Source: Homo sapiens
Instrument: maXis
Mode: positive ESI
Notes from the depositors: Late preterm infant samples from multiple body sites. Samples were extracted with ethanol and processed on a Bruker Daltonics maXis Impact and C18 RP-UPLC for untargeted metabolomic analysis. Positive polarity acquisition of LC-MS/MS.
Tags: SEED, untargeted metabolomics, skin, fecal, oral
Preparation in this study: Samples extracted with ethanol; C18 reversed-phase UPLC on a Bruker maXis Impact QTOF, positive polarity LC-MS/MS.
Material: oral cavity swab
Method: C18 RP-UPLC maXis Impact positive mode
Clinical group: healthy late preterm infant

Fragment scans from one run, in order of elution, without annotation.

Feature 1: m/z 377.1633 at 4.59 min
mz: [105.033, 160.992, 179.002, 191.060, 197.013, 197.084, 206.089, 209.069, 215.023, 216.027, 233.034, 255.055, 258.102, 259.104, 277.076, 295.086, 296.089, 313.096]
rel_int: [20, 10, 22, 11, 45, 19, 8, 12, 67, 5, 5, 5, 100, 6, 9, 45, 5, 24]

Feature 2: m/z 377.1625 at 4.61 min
mz: [105.033, 145.070, 160.991, 179.002, 191.059, 197.013, 197.084, 206.088, 209.068, 215.023, 216.027, 255.054, 258.102, 259.105, 277.075, 295.086, 296.089, 313.096]
rel_int: [22, 9, 10, 24, 11, 43, 23, 11, 11, 63, 5, 5, 100, 5, 10, 53, 7, 27]

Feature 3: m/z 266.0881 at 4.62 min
mz: [81.033, 105.034, 126.984, 130.979, 132.974, 148.990, 150.984, 151.988, 163.076, 168.994, 187.006, 191.016, 194.973, 200.984, 209.026, 212.985, 230.995, 253.018]
rel_int: [6, 54, 6, 7, 12, 8, 100, 9, 8, 47, 6, 9, 8, 7, 31, 28, 10, 29]

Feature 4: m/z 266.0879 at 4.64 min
mz: [105.034, 130.979, 132.974, 148.988, 150.985, 151.987, 164.990, 167.000, 168.995, 187.007, 191.016, 194.974, 204.967, 209.026, 212.984, 230.995, 235.004, 253.016]
rel_int: [73, 9, 10, 15, 100, 12, 8, 10, 59, 8, 10, 15, 7, 33, 35, 13, 14, 25]

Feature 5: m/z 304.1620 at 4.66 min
mz: [105.034, 123.115, 160.989, 165.126, 179.001, 189.042, 191.056, 197.012, 207.056, 215.022, 217.075, 229.075, 231.090, 247.086, 269.105, 271.123, 287.116, 295.086]
rel_int: [50, 11, 14, 14, 31, 13, 11, 65, 11, 100, 13, 24, 23, 39, 36, 13, 35, 13]

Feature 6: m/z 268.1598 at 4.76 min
mz: [97.064, 99.046, 105.033, 107.086, 109.027, 109.102, 119.086, 123.080, 125.061, 125.097, 149.060, 160.992, 173.095, 179.000, 209.028, 215.023, 249.144, 268.161]
rel_int: [25, 21, 54, 32, 54, 29, 30, 28, 18, 29, 31, 25, 19, 21, 19, 50, 35, 100]

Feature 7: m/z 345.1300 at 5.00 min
mz: [91.052, 93.069, 95.085, 105.032, 106.037, 125.096, 133.100, 135.043, 135.079, 137.095, 139.111, 149.059, 153.090, 157.120, 163.075, 164.077, 179.070, 345.129]
rel_int: [4, 5, 5, 100, 5, 6, 4, 29, 5, 4, 6, 27, 4, 6, 78, 10, 27, 7]

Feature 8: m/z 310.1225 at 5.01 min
mz: [71.012, 86.989, 100.021, 116.015, 118.031, 166.955, 167.958, 168.953, 184.966]
rel_int: [13, 3, 11, 31, 21, 100, 4, 4, 7]

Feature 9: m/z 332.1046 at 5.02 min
mz: [105.033, 106.036, 140.014, 149.059, 150.062, 177.028, 332.105]
rel_int: [26, 3, 27, 100, 7, 19, 4]

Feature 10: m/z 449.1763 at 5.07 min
mz: [105.033, 125.097, 133.064, 134.065, 139.112, 147.043, 149.059, 163.075, 227.127, 229.073, 233.081, 245.138, 333.092, 334.095, 417.228, 447.237, 447.268, 449.176]
rel_int: [4, 2, 10, 2, 2, 2, 4, 2, 3, 2, 2, 2, 22, 4, 2, 6, 5, 100]

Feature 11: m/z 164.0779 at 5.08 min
mz: [77.038, 91.055, 95.049, 105.035, 106.037]
rel_int: [15, 4, 36, 100, 5]

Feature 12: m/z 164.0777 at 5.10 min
mz: [77.038, 95.048, 105.034, 106.034, 121.026]
rel_int: [20, 25, 100, 5, 11]

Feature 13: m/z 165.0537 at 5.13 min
mz: [65.039, 77.038, 84.960, 95.048, 105.034, 106.037, 111.043, 121.028, 122.031, 165.055]
rel_int: [3, 7, 2, 8, 31, 4, 5, 100, 8, 17]

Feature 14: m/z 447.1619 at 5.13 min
mz: [89.058, 105.032, 149.022, 149.059, 150.025, 150.062, 163.075, 193.049, 193.085, 227.126, 327.139]
rel_int: [2, 17, 27, 100, 3, 12, 2, 2, 4, 3, 2]

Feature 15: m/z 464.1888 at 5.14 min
mz: [89.059, 105.032, 121.028, 149.023, 149.059, 150.027, 150.062, 193.048, 193.084, 215.021, 233.078, 381.087]
rel_int: [4, 12, 2, 27, 100, 2, 13, 2, 8, 2, 3, 2]

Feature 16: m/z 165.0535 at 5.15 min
mz: [65.038, 77.038, 79.055, 84.959, 91.055, 95.048, 105.034, 106.038, 111.042, 120.081, 121.028, 122.035, 165.053]
rel_int: [3, 8, 3, 8, 2, 18, 51, 5, 9, 2, 100, 8, 7]

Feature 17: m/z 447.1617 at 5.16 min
mz: [105.032, 106.038, 125.095, 133.100, 145.099, 149.022, 149.059, 150.062, 163.074, 164.075, 193.083, 215.020, 229.067, 247.082, 247.120, 327.139, 445.251, 447.162]
rel_int: [35, 5, 6, 6, 4, 23, 100, 11, 31, 4, 5, 9, 28, 4, 8, 30, 13, 8]

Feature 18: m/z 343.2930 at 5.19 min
mz: [95.084, 105.032, 135.043, 149.059, 163.075, 164.079, 183.173, 240.231, 241.234]
rel_int: [3, 30, 4, 4, 26, 3, 7, 100, 16]

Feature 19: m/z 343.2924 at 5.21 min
mz: [105.032, 106.036, 107.085, 109.101, 119.085, 133.098, 135.043, 149.058, 151.111, 155.107, 163.074, 164.078, 183.172, 197.012, 209.055, 215.022, 240.231, 241.235]
rel_int: [80, 6, 3, 3, 4, 4, 7, 10, 3, 3, 79, 8, 6, 3, 3, 3, 100, 16]

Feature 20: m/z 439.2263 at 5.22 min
mz: [105.030, 105.067, 107.085, 121.026, 123.043, 125.095, 139.109, 149.059, 151.111, 163.110, 167.102, 209.120, 233.079, 245.070, 405.261, 436.272, 437.280, 439.228]
rel_int: [9, 6, 7, 8, 6, 6, 6, 26, 6, 5, 5, 6, 14, 6, 7, 64, 41, 100]

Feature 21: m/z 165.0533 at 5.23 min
mz: [56.964, 77.038, 84.959, 91.054, 93.032, 95.049, 96.051, 100.988, 101.032, 105.010, 105.036, 106.038, 111.043, 114.039, 121.030, 122.035, 123.042, 165.053]
rel_int: [6, 20, 6, 6, 6, 29, 4, 4, 8, 4, 82, 15, 24, 9, 100, 5, 7, 14]

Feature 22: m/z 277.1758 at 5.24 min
mz: [81.068, 93.071, 95.084, 105.068, 107.085, 119.086, 121.097, 123.082, 127.015, 131.085, 135.115, 147.113, 149.131, 179.000, 197.012, 215.020, 231.015, 277.176]
rel_int: [5, 4, 5, 13, 6, 6, 4, 4, 6, 4, 6, 4, 4, 6, 5, 6, 4, 100]

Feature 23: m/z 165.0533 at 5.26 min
mz: [77.037, 84.957, 91.054, 95.048, 96.053, 105.035, 106.039, 111.042, 114.040, 121.033, 122.032]
rel_int: [27, 11, 7, 39, 5, 100, 18, 13, 5, 29, 5]

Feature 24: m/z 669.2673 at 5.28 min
mz: [143.084, 169.100, 227.141, 228.145, 287.163, 309.144, 337.104, 353.098, 369.166, 429.185, 489.206, 490.208, 549.226, 550.229, 609.247, 610.249, 611.252, 669.266]
rel_int: [3, 12, 18, 4, 5, 3, 4, 4, 8, 9, 15, 3, 30, 8, 57, 20, 5, 100]

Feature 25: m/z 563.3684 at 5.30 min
mz: [125.095, 153.091, 163.073, 227.125, 251.122, 261.106, 277.173, 323.179, 337.099, 351.215, 363.204, 391.243, 415.228, 447.268, 560.319, 561.256, 561.335, 563.369]
rel_int: [2, 1, 1, 2, 1, 3, 1, 2, 2, 1, 1, 1, 1, 2, 1, 1, 11, 100]

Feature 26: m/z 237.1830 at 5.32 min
mz: [77.037, 79.053, 81.069, 93.068, 95.048, 105.032, 105.068, 106.035, 107.083, 109.064, 123.115, 127.111, 133.100, 145.101, 151.110, 163.074, 215.021]
rel_int: [3, 3, 6, 5, 5, 100, 3, 4, 5, 5, 5, 3, 11, 2, 9, 25, 2]

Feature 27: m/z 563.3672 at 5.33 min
mz: [125.093, 143.106, 171.099, 189.110, 227.127, 245.139, 261.107, 277.173, 293.170, 323.181, 337.105, 363.213, 371.209, 447.271, 505.306, 560.324, 561.337, 563.363]
rel_int: [3, 4, 4, 4, 6, 3, 6, 6, 5, 9, 4, 4, 3, 6, 4, 4, 36, 100]

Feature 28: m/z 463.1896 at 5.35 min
mz: [105.033, 119.087, 133.100, 149.058, 163.074, 209.118, 215.023, 227.124, 233.076, 243.082, 251.122, 261.110, 271.111, 347.106, 348.111, 461.245, 461.281, 463.189]
rel_int: [1, 1, 1, 2, 1, 1, 1, 1, 4, 2, 1, 1, 1, 24, 5, 2, 3, 100]

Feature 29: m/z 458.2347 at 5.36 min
mz: [105.032, 125.094, 149.058, 150.064, 151.110, 159.064, 163.074, 173.081, 189.111, 193.083, 215.021, 227.125, 233.076, 253.140, 255.158, 347.105, 455.221, 456.221]
rel_int: [20, 7, 100, 11, 6, 12, 29, 9, 5, 5, 7, 10, 17, 12, 5, 12, 21, 5]

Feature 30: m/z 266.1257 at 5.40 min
mz: [110.973, 114.006, 126.969, 128.984, 131.036, 140.004, 144.979, 146.995, 149.047, 162.990, 167.058, 183.031, 190.983, 201.041, 207.052, 208.994, 219.052, 237.063]
rel_int: [15, 24, 23, 28, 15, 22, 19, 17, 21, 15, 23, 15, 19, 44, 17, 31, 100, 96]

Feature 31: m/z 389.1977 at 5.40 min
mz: [140.004, 149.009, 154.001, 163.006, 182.032, 190.984, 191.037, 201.043, 208.995, 210.063, 219.052, 237.062, 265.057, 288.983, 303.109, 306.994, 321.119, 363.057]
rel_int: [100, 23, 93, 64, 51, 20, 22, 21, 29, 37, 59, 52, 51, 21, 28, 47, 50, 33]

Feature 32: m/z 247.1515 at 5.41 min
mz: [71.012, 89.022, 90.026, 99.007, 100.010, 105.031, 117.016, 126.967, 128.985, 135.024, 145.016, 149.048, 155.070, 178.999, 197.009, 215.019, 219.053, 237.063]
rel_int: [34, 100, 3, 38, 3, 8, 10, 3, 5, 3, 4, 5, 8, 4, 9, 11, 13, 4]

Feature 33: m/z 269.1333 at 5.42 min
mz: [105.030, 110.975, 126.969, 128.984, 144.980, 146.995, 149.048, 162.990, 165.006, 167.059, 190.984, 201.042, 219.052, 220.055, 237.062, 238.067, 267.157, 269.133]
rel_int: [25, 29, 31, 47, 33, 36, 36, 21, 25, 30, 24, 29, 90, 23, 100, 24, 27, 63]

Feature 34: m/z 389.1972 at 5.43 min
mz: [140.004, 149.009, 154.001, 163.006, 182.032, 190.984, 191.037, 201.042, 208.994, 210.063, 219.052, 237.061, 247.047, 265.056, 303.109, 306.995, 321.119, 363.055]
rel_int: [100, 28, 73, 59, 37, 24, 22, 22, 32, 24, 60, 61, 21, 46, 26, 41, 50, 25]

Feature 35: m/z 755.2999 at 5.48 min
mz: [131.084, 195.114, 253.156, 254.160, 313.178, 314.178, 395.179, 455.198, 515.218, 516.224, 575.241, 576.241, 635.259, 636.261, 695.279, 696.283, 697.284, 755.301]
rel_int: [1, 4, 10, 3, 8, 2, 3, 4, 5, 1, 8, 3, 15, 5, 46, 16, 4, 100]

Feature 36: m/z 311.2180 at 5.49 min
mz: [91.052, 93.069, 95.084, 105.032, 107.084, 109.063, 109.100, 119.048, 119.086, 121.097, 125.059, 127.110, 133.099, 135.115, 147.042, 149.058, 150.061, 163.110]
rel_int: [5, 4, 5, 45, 5, 4, 5, 11, 4, 3, 5, 3, 4, 4, 16, 100, 6, 5]

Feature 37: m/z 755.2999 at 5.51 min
mz: [95.046, 195.116, 253.157, 254.158, 313.176, 314.178, 395.176, 455.198, 515.219, 516.221, 575.242, 576.243, 635.259, 636.263, 695.279, 696.284, 697.286, 755.301]
rel_int: [2, 4, 11, 3, 7, 2, 2, 3, 6, 2, 9, 3, 18, 5, 39, 14, 4, 100]

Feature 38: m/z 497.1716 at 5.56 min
mz: [127.110, 129.050, 145.098, 149.059, 151.111, 153.089, 155.106, 165.124, 215.023, 233.074, 261.107, 262.110, 267.053, 277.066, 285.060, 381.093, 495.258, 497.171]
rel_int: [5, 5, 4, 4, 3, 4, 4, 4, 5, 9, 52, 7, 3, 9, 4, 6, 4, 100]

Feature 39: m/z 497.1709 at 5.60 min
mz: [95.047, 109.099, 135.078, 137.094, 149.091, 209.110, 215.019, 233.075, 234.082, 261.106, 262.108, 277.064, 285.058, 301.096, 381.089, 382.087, 495.285, 497.171]
rel_int: [2, 3, 2, 2, 2, 2, 2, 8, 2, 23, 2, 3, 2, 2, 6, 3, 4, 100]

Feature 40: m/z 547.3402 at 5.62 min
mz: [97.099, 125.094, 143.105, 153.088, 171.100, 189.109, 217.141, 227.125, 233.076, 245.136, 337.100, 338.104, 359.239, 369.224, 387.233, 388.236, 529.334, 545.335]
rel_int: [19, 70, 22, 12, 32, 53, 32, 25, 18, 28, 100, 16, 25, 22, 62, 16, 23, 53]

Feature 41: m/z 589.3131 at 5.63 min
mz: [125.094, 153.089, 157.084, 171.099, 175.095, 189.110, 213.110, 227.125, 228.128, 245.136, 365.190, 383.201, 397.217, 401.212, 402.215, 415.227, 553.292, 571.304]
rel_int: [33, 14, 18, 23, 10, 42, 44, 100, 11, 11, 12, 44, 26, 46, 12, 26, 17, 18]

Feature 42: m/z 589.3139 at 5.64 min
mz: [97.100, 125.094, 153.089, 157.085, 171.099, 175.093, 189.109, 213.110, 227.125, 228.128, 245.134, 365.191, 383.201, 397.216, 401.211, 415.227, 553.293, 571.305]
rel_int: [14, 38, 14, 23, 29, 11, 45, 40, 100, 15, 19, 9, 39, 20, 46, 25, 18, 20]

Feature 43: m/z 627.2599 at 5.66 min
mz: [89.055, 133.084, 149.057, 213.111, 227.123, 283.153, 389.168, 407.053, 436.197, 439.160, 567.227, 624.023, 624.296, 625.033, 625.239, 625.296, 625.346, 627.263]
rel_int: [9, 16, 17, 12, 15, 10, 13, 10, 12, 17, 12, 100, 60, 21, 15, 25, 22, 38]

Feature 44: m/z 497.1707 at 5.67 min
mz: [149.058, 157.081, 233.075, 234.079, 235.080, 261.106, 277.062, 305.096, 375.138, 381.089, 382.093, 383.095, 497.171]
rel_int: [1, 1, 34, 5, 1, 4, 1, 1, 1, 33, 8, 1, 100]

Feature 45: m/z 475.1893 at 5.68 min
mz: [105.031, 149.022, 149.057, 150.061, 163.073, 193.046, 193.082, 257.093, 361.119, 415.185, 473.289]
rel_int: [20, 6, 100, 12, 10, 3, 4, 3, 2, 2, 3]

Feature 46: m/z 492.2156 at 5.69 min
mz: [105.031, 129.052, 149.022, 149.057, 150.061, 163.072, 193.046, 193.082, 215.019, 233.075, 277.064, 381.090, 489.291, 490.276, 490.318]
rel_int: [19, 3, 10, 100, 12, 11, 3, 10, 2, 32, 5, 25, 4, 2, 3]

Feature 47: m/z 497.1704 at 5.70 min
mz: [105.031, 109.099, 129.050, 149.057, 157.080, 161.034, 163.072, 215.020, 233.075, 234.078, 261.106, 277.065, 278.066, 375.136, 381.090, 382.092, 383.096, 497.171]
rel_int: [1, 1, 7, 1, 1, 1, 1, 1, 26, 3, 5, 19, 3, 3, 19, 5, 1, 100]

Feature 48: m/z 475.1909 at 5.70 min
mz: [105.031, 135.116, 149.020, 149.057, 150.059, 161.033, 163.073, 164.077, 173.131, 223.089, 227.121, 257.096, 261.106, 355.163, 361.122, 415.178, 473.245, 473.272]
rel_int: [41, 6, 30, 100, 14, 16, 87, 10, 5, 8, 7, 13, 8, 23, 12, 19, 6, 8]

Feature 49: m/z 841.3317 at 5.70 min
mz: [221.129, 279.169, 280.172, 339.191, 340.195, 399.209, 400.215, 481.211, 541.231, 601.252, 661.273, 662.274, 721.294, 722.296, 781.313, 782.318, 783.317, 841.333]
rel_int: [1, 5, 2, 8, 2, 2, 1, 2, 2, 3, 6, 1, 12, 5, 33, 13, 3, 100]

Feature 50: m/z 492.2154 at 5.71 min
mz: [105.031, 123.079, 129.050, 149.021, 149.057, 149.094, 150.062, 163.073, 164.077, 193.043, 197.010, 233.075, 261.110, 277.064, 375.135, 381.092, 489.280, 490.282]
rel_int: [46, 8, 14, 43, 56, 5, 7, 100, 11, 6, 5, 13, 9, 41, 11, 12, 13, 6]

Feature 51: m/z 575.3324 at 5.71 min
mz: [97.099, 125.094, 153.089, 171.099, 189.110, 227.125, 228.128, 245.135, 261.107, 337.099, 369.222, 370.225, 387.232, 388.235, 397.217, 415.226, 539.313, 557.325]
rel_int: [18, 67, 18, 50, 84, 100, 14, 39, 22, 31, 52, 13, 77, 16, 17, 39, 24, 29]

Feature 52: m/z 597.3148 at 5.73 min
mz: [125.094, 171.098, 183.098, 189.109, 211.092, 227.125, 228.128, 245.137, 293.165, 387.227, 388.234, 407.049, 409.213, 410.216, 437.211, 438.213, 595.337, 597.315]
rel_int: [4, 2, 1, 2, 6, 5, 2, 1, 1, 4, 1, 1, 22, 4, 7, 2, 13, 100]

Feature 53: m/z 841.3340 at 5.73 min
mz: [221.128, 279.170, 280.174, 339.191, 340.194, 399.210, 481.206, 541.234, 601.252, 661.273, 662.277, 721.293, 722.292, 781.225, 781.310, 782.315, 783.318, 841.332]
rel_int: [2, 6, 2, 8, 3, 2, 1, 3, 4, 6, 3, 12, 3, 2, 31, 15, 4, 100]

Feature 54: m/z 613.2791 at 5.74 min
mz: [123.077, 125.094, 149.058, 189.110, 209.111, 227.124, 263.078, 301.092, 365.130, 415.161, 425.178, 426.179, 429.245, 453.172, 455.189, 471.187, 611.298, 613.278]
rel_int: [14, 15, 10, 16, 10, 54, 26, 26, 23, 12, 100, 28, 10, 35, 14, 16, 20, 79]

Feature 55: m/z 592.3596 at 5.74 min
mz: [125.094, 171.100, 189.109, 227.124, 245.133, 277.174, 337.098, 369.228, 371.204, 377.187, 387.231, 397.216, 409.214, 415.229, 539.319, 557.325, 589.327, 589.377]
rel_int: [46, 30, 74, 100, 31, 32, 28, 18, 32, 18, 73, 25, 19, 48, 27, 33, 31, 33]

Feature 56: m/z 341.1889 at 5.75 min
mz: [91.053, 95.046, 95.083, 105.032, 106.034, 107.083, 109.100, 119.085, 123.114, 149.009, 149.056, 161.093, 163.024, 163.073, 163.111, 215.019, 285.123, 341.189]
rel_int: [3, 5, 3, 100, 9, 6, 5, 3, 3, 3, 7, 4, 3, 95, 3, 5, 4, 28]

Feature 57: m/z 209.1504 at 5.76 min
mz: [77.037, 84.956, 95.047, 105.032, 106.035, 107.083, 133.099, 145.097, 149.026, 149.057, 197.008]
rel_int: [10, 3, 12, 100, 2, 2, 3, 3, 2, 49, 3]

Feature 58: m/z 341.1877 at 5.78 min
mz: [93.067, 105.031, 106.034, 107.083, 109.099, 119.084, 121.099, 133.098, 137.092, 145.098, 147.114, 149.058, 163.072, 164.076, 197.011, 215.019, 283.019, 341.191]
rel_int: [3, 100, 6, 4, 3, 4, 4, 4, 3, 5, 3, 6, 97, 8, 4, 5, 3, 12]

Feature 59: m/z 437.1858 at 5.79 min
mz: [93.069, 105.033, 107.085, 109.097, 119.084, 121.098, 135.077, 145.099, 149.059, 159.118, 179.104, 197.010, 215.017, 225.054, 315.152, 369.195, 435.264, 437.187]
rel_int: [2, 3, 2, 3, 4, 2, 2, 2, 2, 3, 2, 2, 2, 3, 2, 2, 26, 100]

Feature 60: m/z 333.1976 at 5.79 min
mz: [93.068, 95.047, 105.032, 106.035, 107.082, 119.084, 149.057, 150.062, 178.997, 215.023, 227.054, 259.116, 285.066, 331.186, 333.195]
rel_int: [2, 2, 30, 2, 2, 2, 100, 14, 2, 4, 3, 3, 3, 4, 7]

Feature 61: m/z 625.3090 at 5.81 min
mz: [211.090, 227.123, 393.964, 437.207, 438.210, 455.979, 475.984, 477.982, 539.995, 541.001, 558.007, 622.018, 623.020, 625.308]
rel_int: [4, 3, 3, 12, 3, 3, 3, 5, 11, 2, 4, 100, 27, 46]

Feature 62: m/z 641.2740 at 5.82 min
mz: [125.092, 189.109, 227.124, 228.128, 245.064, 263.075, 301.091, 324.134, 337.099, 397.147, 415.159, 453.172, 454.173, 455.176, 471.182, 472.184, 639.332, 641.272]
rel_int: [4, 4, 57, 8, 10, 25, 6, 4, 7, 6, 11, 72, 18, 4, 38, 9, 6, 100]

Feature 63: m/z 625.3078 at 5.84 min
mz: [393.964, 437.208, 455.979, 475.986, 477.980, 539.996, 558.006, 622.018, 623.020, 625.308]
rel_int: [3, 3, 3, 3, 4, 11, 4, 100, 26, 11]

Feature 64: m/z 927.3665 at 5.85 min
mz: [305.185, 306.189, 365.204, 366.206, 425.224, 426.230, 486.246, 611.292, 627.266, 687.289, 747.309, 748.306, 807.325, 808.329, 867.346, 868.348, 869.355, 927.367]
rel_int: [2, 1, 3, 2, 2, 2, 1, 1, 1, 2, 3, 1, 7, 3, 23, 10, 3, 100]

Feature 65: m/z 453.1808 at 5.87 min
mz: [95.083, 105.032, 133.097, 135.076, 149.057, 163.072, 179.105, 193.122, 197.012, 215.013, 223.116, 247.082, 285.061, 369.191, 451.213, 451.251, 451.298, 453.180]
rel_int: [6, 8, 4, 6, 4, 6, 4, 5, 6, 4, 5, 7, 6, 5, 6, 10, 5, 100]

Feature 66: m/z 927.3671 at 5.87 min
mz: [247.145, 305.184, 306.185, 365.205, 366.209, 425.224, 426.228, 567.242, 687.285, 747.307, 748.308, 807.328, 808.329, 809.338, 867.345, 868.349, 869.358, 927.365]
rel_int: [1, 2, 1, 4, 2, 3, 1, 1, 1, 3, 1, 7, 3, 1, 23, 10, 3, 100]

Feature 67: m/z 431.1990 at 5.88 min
mz: [105.031, 107.084, 131.045, 133.063, 135.077, 145.061, 146.065, 147.115, 149.057, 163.073, 221.113, 222.118, 239.122, 265.139, 266.144, 357.223, 429.191, 429.251]
rel_int: [27, 8, 7, 14, 7, 36, 8, 7, 54, 12, 82, 9, 18, 100, 21, 7, 9, 11]

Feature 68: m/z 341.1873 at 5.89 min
mz: [91.052, 95.044, 95.084, 105.031, 106.031, 121.096, 123.076, 149.057, 149.095, 159.117, 163.073, 164.077, 215.021, 269.128, 285.067, 285.126, 286.131, 341.187]
rel_int: [3, 3, 4, 100, 3, 4, 4, 3, 3, 4, 79, 6, 3, 10, 2, 14, 3, 81]

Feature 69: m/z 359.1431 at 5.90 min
mz: [83.087, 105.031, 106.034, 107.083, 111.078, 121.026, 122.030, 133.062, 133.099, 149.058, 163.072, 164.076, 179.067, 180.068, 181.079, 215.020, 281.207, 357.195]
rel_int: [3, 96, 7, 3, 3, 69, 6, 3, 4, 8, 100, 8, 56, 4, 3, 5, 3, 3]

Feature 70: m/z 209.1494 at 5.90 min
mz: [77.037, 93.069, 95.047, 95.086, 105.032, 105.068, 106.034, 107.041, 133.098, 135.080, 149.057, 179.101, 180.108, 193.117, 194.127, 209.149]
rel_int: [5, 2, 10, 3, 100, 3, 5, 2, 3, 3, 43, 8, 2, 3, 11, 32]

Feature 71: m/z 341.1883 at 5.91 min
mz: [105.031, 106.035, 107.082, 109.096, 127.110, 133.098, 137.096, 149.057, 161.057, 163.073, 164.077, 215.018, 247.082, 261.095, 269.131, 285.126, 286.130, 341.188]
rel_int: [100, 7, 3, 3, 2, 3, 3, 7, 4, 94, 7, 3, 4, 4, 4, 16, 3, 91]

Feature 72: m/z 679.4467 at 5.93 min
mz: [163.074, 184.072, 271.059, 335.216, 337.098, 338.101, 341.193, 349.140, 363.114, 363.209, 364.115, 365.130, 365.225, 366.134, 367.145, 677.319, 677.430, 679.448]
rel_int: [1, 2, 1, 2, 12, 1, 3, 2, 5, 1, 2, 29, 2, 7, 2, 1, 3, 100]

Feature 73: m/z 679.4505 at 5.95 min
mz: [125.093, 149.058, 165.089, 199.148, 227.124, 335.213, 337.100, 338.102, 363.110, 365.132, 365.190, 365.225, 366.134, 367.197, 677.352, 677.376, 677.424, 679.451]
rel_int: [1, 2, 1, 1, 2, 2, 13, 2, 2, 32, 2, 3, 7, 1, 1, 2, 2, 100]

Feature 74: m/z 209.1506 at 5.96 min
mz: [77.036, 95.028, 95.048, 105.032, 105.069, 106.035, 149.058, 179.106, 194.126, 209.151]
rel_int: [5, 2, 11, 100, 2, 4, 41, 3, 4, 6]
